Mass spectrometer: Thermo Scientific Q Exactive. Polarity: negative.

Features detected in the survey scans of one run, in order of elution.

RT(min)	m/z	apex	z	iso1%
12.37	242.176	6.2e4	-	-
12.38	156.998	9.2e4	-	-
12.42	141.072	8.6e4	-	-
12.42	105.955	3.2e4	-	-
12.45	140.963	1.9e5	-	-
12.45	277.129	5.8e4	-	-
12.45	245.103	4.9e4	-	-
12.46	203.092	3.6e4	-	-
12.46	273.134	3.2e4	-	-
12.47	83.049	4.2e4	-	-
12.48	105.955	3.5e4	-	-
12.51	156.998	8.6e4	-	-
12.54	140.964	6.3e4	-	-
12.55	141.070	2.1e5	-	-
12.55	155.064	3.1e4	-	-
12.58	156.998	8.2e4	-	-
12.59	202.026	5.7e4	-	-
12.59	177.077	3.7e4	-	-
12.60	314.946	4.1e4	-	-
12.61	282.958	9.1e4	-	-
12.61	217.108	3.9e4	-	-
12.63	140.963	2.0e5	-	-
12.63	156.998	8.5e4	-	-
12.64	260.976	8.7e4	-	-
12.64	234.976	6.3e4	-	-
12.64	180.923	4.0e4	-	-
12.64	299.006	3.6e4	-	-
12.66	136.863	3.3e4	-	-
12.67	132.868	1.2e5	-	-
12.68	223.020	1.6e5	-	-
12.68	134.865	7.0e4	-	-
12.69	127.001	1.3e5	-	-
12.69	143.915	9.7e4	-	-
12.69	134.866	4.7e4	-	-
12.70	120.987	3.2e4	-	-
12.72	179.038	1.9e5	-	-
12.73	156.998	8.6e4	-	-
12.73	224.803	4.0e4	-	-
12.74	204.970	5.7e4	-	-
12.74	246.981	5.3e4	-	-
12.77	140.963	2.0e5	-	-
12.78	114.020	4.8e4	-	-
12.78	83.001	3.8e4	-	-
12.79	203.023	5.9e4	-	-
12.79	143.991	5.6e4	-	-
12.80	174.992	1.8e5	-	-
12.80	131.035	9.3e4	-	-
12.83	132.982	3.2e4	-	-
12.84	161.045	1.1e5	-	-
12.84	173.045	9.7e4	-	-
12.86	124.052	1.4e5	-	-
12.86	159.066	1.4e5	-	-
12.86	158.082	1.2e5	-	-
12.86	144.067	9.5e4	-	-
12.86	213.150	9.2e4	-	-
12.86	269.212	8.9e4	-	-
12.86	172.098	7.6e4	-	-
12.86	271.228	7.3e4	-	-
12.86	297.243	7.2e4	-	-
12.86	115.004	7.1e4	-	-
12.86	173.118	4.8e4	-	-
12.86	213.113	3.4e4	-	-
12.86	155.108	3.3e4	-	-
12.86	239.129	3.2e4	-	-
12.86	162.020	3.1e4	-	-
12.87	141.071	1.5e5	-	-
12.87	177.040	5.0e4	-	-
12.87	105.955	3.3e4	-	-
12.88	103.004	3.1e5	-	-
12.88	98.972	4.4e4	-	-
12.92	203.056	5.6e4	-	-
12.93	189.040	5.3e4	-	-
12.95	140.964	1.4e5	-	-
12.95	175.025	8.4e4	-	-
12.95	240.871	4.3e4	-	-
12.95	306.076	3.0e4	-	-
12.98	205.035	4.3e4	-	-
13.00	196.976	6.2e4	-	-
13.01	196.902	4.2e4	-	-
13.01	98.956	3.4e4	-	-
13.02	195.906	3.2e5	1	10
13.02	111.009	3.0e5	-	-
13.02	99.926	1.9e5	-	-
13.02	192.911	1.0e5	-	-
13.02	96.939	9.3e4	-	-
13.02	159.939	6.4e4	-	-
13.02	78.937	3.5e4	-	-
13.03	158.939	2.9e5	-	-
13.03	134.895	2.2e5	-	-
13.03	196.895	1.5e5	-	-
13.03	160.935	1.1e5	-	-
13.03	236.953	1.1e5	-	-
13.03	136.892	7.9e4	-	-
13.03	184.098	6.7e4	-	-
13.03	114.934	5.8e4	-	-
13.03	293.997	4.2e4	-	-
13.03	118.927	3.4e4	-	-
13.03	196.904	3.3e4	-	-
13.04	194.030	1.8e5	1	9
13.04	117.929	1.4e5	-	-
13.04	97.000	9.5e4	-	-
13.04	115.921	7.5e4	-	-
13.04	272.883	5.2e4	-	-
13.05	78.981	3.7e4	-	-
13.06	193.026	1.3e5	-	-
13.06	505.988	6.5e4	-	-
13.06	173.009	4.5e4	-	-
13.06	132.924	3.2e4	-	-
13.07	294.993	1.6e5	1	8
13.08	97.000	9.6e4	-	-
13.08	154.940	3.6e4	-	-
13.09	140.964	1.5e5	-	-
13.09	141.071	1.4e5	-	-
13.09	254.913	4.0e4	-	-
13.09	99.047	3.6e4	-	-
13.10	194.946	2.3e5	-	-
13.10	74.024	1.3e5	-	-
13.10	156.998	1.1e5	-	-
13.10	98.974	5.4e4	-	-
13.10	129.077	3.7e4	-	-
13.12	176.936	1.1e5	-	-
13.12	159.965	8.5e4	-	-
13.12	154.939	3.7e4	-	-
13.13	140.963	1.4e5	-	-
13.13	96.939	1.0e5	-	-
13.13	78.936	3.8e4	-	-
13.14	314.905	4.1e4	-	-
13.17	156.998	1.1e5	-	-
13.17	97.000	8.4e4	-	-
13.17	336.887	3.9e4	-	-
13.17	105.955	3.1e4	-	-
13.18	155.064	3.6e4	-	-
13.21	96.939	8.9e4	-	-
13.21	78.936	3.3e4	-	-
13.23	140.962	7.5e4	-	-
13.25	117.056	3.2e5	-	-
13.25	116.035	3.0e5	-	-
13.25	130.051	1.7e5	-	-
13.25	92.975	1.7e5	-	-
13.25	131.071	1.7e5	-	-
13.25	112.041	1.4e5	-	-
13.25	92.034	1.3e5	-	-
13.25	124.052	1.3e5	-	-
13.25	130.061	1.2e5	-	-
13.25	158.082	1.1e5	-	-
13.25	144.066	1.1e5	-	-
13.25	118.051	1.0e5	-	-
13.25	100.004	9.2e4	-	-
13.25	145.087	8.6e4	-	-
13.25	72.993	7.7e4	-	-
13.25	99.009	6.9e4	-	-
13.25	127.015	6.7e4	-	-
13.25	94.972	6.4e4	-	-
13.25	172.098	4.6e4	-	-
13.25	116.973	4.6e4	-	-
13.25	169.050	4.5e4	-	-
13.25	102.020	3.8e4	-	-
13.25	141.030	3.6e4	-	-
13.25	112.015	3.3e4	-	-
13.25	153.017	3.2e4	-	-
13.27	141.071	1.2e5	-	-
13.27	83.001	3.7e4	-	-
13.29	154.940	3.5e4	-	-
13.29	165.041	3.3e4	-	-
13.33	141.071	1.8e5	-	-
13.33	83.049	3.5e4	-	-
13.37	140.963	1.5e5	-	-
13.37	96.939	6.8e4	-	-
13.37	83.001	3.7e4	-	-
13.49	98.974	3.6e4	-	-
13.51	96.939	5.4e4	-	-
13.51	154.941	3.7e4	-	-
13.51	83.001	3.2e4	-	-
13.54	97.000	6.4e4	-	-
13.55	140.962	7.1e4	-	-
13.58	155.063	4.0e4	-	-
13.59	141.071	1.5e5	-	-
13.59	97.000	5.6e4	-	-
13.62	140.963	1.5e5	-	-
13.62	96.939	5.6e4	-	-
13.66	141.071	1.2e5	-	-
13.66	97.001	4.5e4	-	-
13.66	155.064	3.2e4	-	-
13.73	141.070	1.5e5	-	-
13.73	97.000	5.2e4	-	-
13.74	179.038	2.1e5	-	-
13.74	98.974	3.4e4	-	-
13.76	140.963	1.5e5	-	-
13.76	154.940	4.1e4	-	-
13.78	143.108	1.6e5	-	-
13.80	83.049	3.6e4	-	-
13.81	105.955	3.1e4	-	-
13.83	140.963	1.5e5	-	-
13.83	96.939	4.9e4	-	-
13.88	154.941	3.7e4	-	-
13.91	140.963	1.5e5	-	-
13.98	140.963	1.5e5	-	-
13.98	83.001	3.5e4	-	-
14.04	155.064	3.5e4	-	-
14.08	140.963	1.5e5	-	-
14.08	96.939	4.6e4	-	-
14.09	179.038	2.1e5	-	-
14.11	129.077	5.3e4	-	-
14.11	165.078	4.3e4	-	-
14.11	135.051	4.2e4	-	-
14.12	130.061	1.3e5	-	-
14.12	99.047	4.2e4	-	-
14.16	141.071	1.2e5	-	-
14.16	96.939	4.0e4	-	-
14.22	140.963	1.2e5	-	-
14.25	156.998	1.3e5	-	-
14.37	97.001	3.6e4	-	-
14.40	140.963	1.4e5	-	-
14.50	98.025	2.9e5	-	-
14.50	117.056	2.2e5	-	-
14.50	140.963	1.6e5	-	-
14.50	116.035	1.6e5	-	-
14.50	124.052	9.4e4	-	-
14.50	130.051	9.4e4	-	-
14.50	92.034	8.3e4	-	-
14.50	144.067	7.1e4	-	-
14.50	127.997	6.7e4	-	-
14.50	158.082	5.6e4	-	-
14.50	83.001	5.2e4	-	-
14.50	143.991	5.1e4	-	-
14.50	127.015	3.8e4	-	-
14.50	172.098	3.5e4	-	-
14.50	88.997	3.4e4	-	-
14.50	83.050	3.0e4	-	-
14.55	141.070	1.5e5	-	-
14.55	95.010	3.1e4	-	-
14.61	140.963	1.5e5	-	-
14.66	141.071	1.2e5	-	-
14.67	94.951	3.1e4	-	-
14.71	155.063	4.2e4	-	-
14.76	156.998	1.3e5	-	-
14.83	98.025	2.2e5	-	-
14.83	116.035	1.2e5	-	-
14.83	130.051	7.1e4	-	-
14.83	92.034	7.0e4	-	-
14.83	124.052	6.9e4	-	-
14.83	90.028	6.2e4	-	-
14.83	144.066	5.6e4	-	-
14.83	76.012	4.2e4	-	-
14.83	118.051	3.9e4	-	-
14.83	97.001	3.4e4	-	-
14.83	172.098	3.3e4	-	-
14.83	127.015	3.1e4	-	-
14.84	141.071	1.4e5	-	-
14.86	155.064	3.8e4	-	-
14.95	140.963	1.5e5	-	-
14.95	154.940	4.1e4	-	-
14.99	340.924	3.3e4	-	-
15.03	97.001	3.3e4	-	-
15.11	198.954	7.5e4	-	-
15.12	154.940	3.8e4	-	-
15.12	96.939	3.6e4	-	-
15.14	155.064	3.7e4	-	-
15.14	280.957	3.7e4	-	-
15.14	83.050	3.1e4	-	-
15.15	156.998	1.3e5	-	-
15.17	140.963	9.2e4	-	-
15.18	140.963	1.4e5	-	-
15.21	181.009	6.5e4	-	-
15.22	155.063	4.1e4	-	-
15.26	204.970	5.7e4	-	-
15.31	141.071	1.4e5	-	-
15.38	140.963	1.7e5	-	-
15.38	156.998	1.1e5	-	-
15.38	103.957	6.9e4	-	-
15.39	224.803	6.5e4	-	-
15.39	189.077	3.7e4	-	-
15.40	175.061	8.1e4	-	-
15.41	127.897	1.8e5	-	-
15.41	141.071	1.1e5	-	-
15.41	205.072	5.9e4	-	-
15.42	94.030	3.4e5	-	-
15.42	125.036	2.8e5	-	-
15.42	130.061	2.6e5	-	-
15.42	269.212	2.5e5	-	-
15.42	95.025	2.5e5	-	-
15.42	123.056	2.3e5	-	-
15.42	82.041	2.0e5	-	-
15.42	108.046	1.5e5	-	-
15.42	136.040	1.5e5	-	-
15.42	185.072	1.4e5	1	20
15.42	118.041	1.4e5	-	-
15.42	297.243	1.3e5	-	-
15.42	148.063	1.3e5	-	-
15.42	132.057	1.2e5	-	-
15.42	99.047	1.2e5	-	-
15.42	144.045	1.1e5	-	-
15.42	281.248	1.1e5	-	-
15.42	151.051	1.0e5	-	-
15.42	150.056	1.0e5	-	-
15.42	150.067	9.8e4	-	-
15.42	299.202	9.7e4	-	-
15.42	112.041	9.6e4	-	-
15.42	138.067	9.2e4	-	-
15.42	137.072	9.1e4	-	-
15.42	112.051	8.8e4	-	-
15.42	303.233	8.7e4	-	-
15.42	110.025	8.7e4	-	-
15.42	165.067	8.4e4	-	-
15.42	107.036	8.3e4	-	-
15.42	118.030	8.1e4	-	-
15.42	128.045	7.6e4	-	-
15.42	110.036	7.3e4	-	-
15.42	279.233	6.9e4	-	-
15.42	164.072	6.5e4	-	-
15.42	253.217	6.5e4	-	-
15.42	86.025	6.3e4	-	-
15.42	92.025	5.8e4	-	-
15.42	127.070	5.7e4	-	-
15.42	122.061	5.4e4	-	-
15.42	142.051	5.3e4	-	-
15.42	129.077	5.2e4	-	-
15.42	219.087	5.1e4	-	-
15.42	137.061	5.0e4	-	-
15.42	164.035	5.0e4	-	-
15.42	152.083	4.8e4	-	-
15.42	138.056	4.4e4	-	-
15.42	77.015	4.3e4	-	-
15.42	167.082	3.8e4	-	-
15.42	217.108	3.7e4	-	-
15.42	91.030	3.5e4	-	-
15.42	83.044	3.4e4	-	-
15.42	141.067	3.2e4	-	-
15.43	132.868	1.7e5	-	-
15.43	140.963	1.6e5	-	-
15.43	137.036	1.0e5	-	-
15.43	127.076	5.7e4	-	-
15.43	115.051	3.5e4	-	-
15.44	114.020	7.2e4	-	-
15.44	136.863	4.5e4	-	-
15.44	105.955	3.3e4	-	-
15.44	299.006	3.2e4	-	-
15.44	226.801	3.1e4	-	-
15.45	128.035	1.9e5	-	-
15.45	141.070	1.8e5	-	-
15.45	165.019	1.3e5	-	-
15.45	124.040	6.8e4	-	-
15.45	139.051	5.2e4	-	-
15.45	87.020	4.6e4	-	-
15.45	153.067	3.2e4	-	-
15.46	74.024	1.6e5	-	-
15.46	127.051	5.1e4	-	-
15.46	278.000	4.4e4	-	-
15.46	113.036	3.1e4	-	-
15.47	174.992	1.9e5	-	-
15.48	154.947	3.2e5	-	-
15.48	196.994	6.6e4	-	-
15.48	88.040	6.2e4	-	-
15.48	165.078	6.1e4	-	-
15.49	97.041	9.5e4	-	-
15.49	246.981	4.6e4	-	-
15.50	217.836	4.8e4	-	-
15.50	116.973	4.0e4	-	-
15.51	232.979	1.3e5	-	-
15.51	134.865	1.1e5	-	-
15.51	134.866	7.1e4	-	-
15.51	213.015	5.8e4	-	-
15.51	136.863	5.0e4	-	-
15.51	314.946	4.2e4	-	-
15.51	505.988	3.3e4	-	-
15.52	293.176	1.6e5	-	-
15.52	271.228	1.4e5	-	-
15.52	125.055	1.3e5	-	-
15.52	158.082	1.2e5	-	-
15.52	213.150	1.0e5	-	-
15.52	144.067	9.7e4	-	-
15.52	173.082	9.2e4	-	-
15.52	172.098	8.1e4	-	-
15.52	159.103	7.8e4	-	-
15.52	145.087	7.8e4	-	-
15.52	133.051	7.0e4	-	-
15.52	173.118	6.4e4	-	-
15.52	299.259	6.3e4	-	-
15.52	199.134	6.0e4	-	-
15.52	255.196	5.4e4	-	-
15.52	152.046	5.1e4	-	-
15.52	187.134	4.4e4	-	-
15.52	154.087	3.9e4	-	-
15.52	155.046	3.8e4	-	-
15.52	168.103	3.6e4	-	-
15.52	241.108	3.5e4	-	-
15.52	197.082	3.4e4	-	-
15.52	213.113	3.4e4	-	-
15.52	227.165	3.3e4	-	-
15.52	257.139	3.3e4	-	-
15.52	141.030	3.3e4	-	-
15.52	186.113	3.2e4	-	-
15.52	140.035	3.0e4	-	-
15.53	215.837	1.0e5	-	-
15.54	98.025	2.9e5	-	-
15.54	194.030	2.2e5	-	-
15.54	116.035	1.5e5	-	-
15.54	92.034	9.0e4	-	-
15.54	100.004	8.8e4	-	-
15.54	191.056	8.4e4	-	-
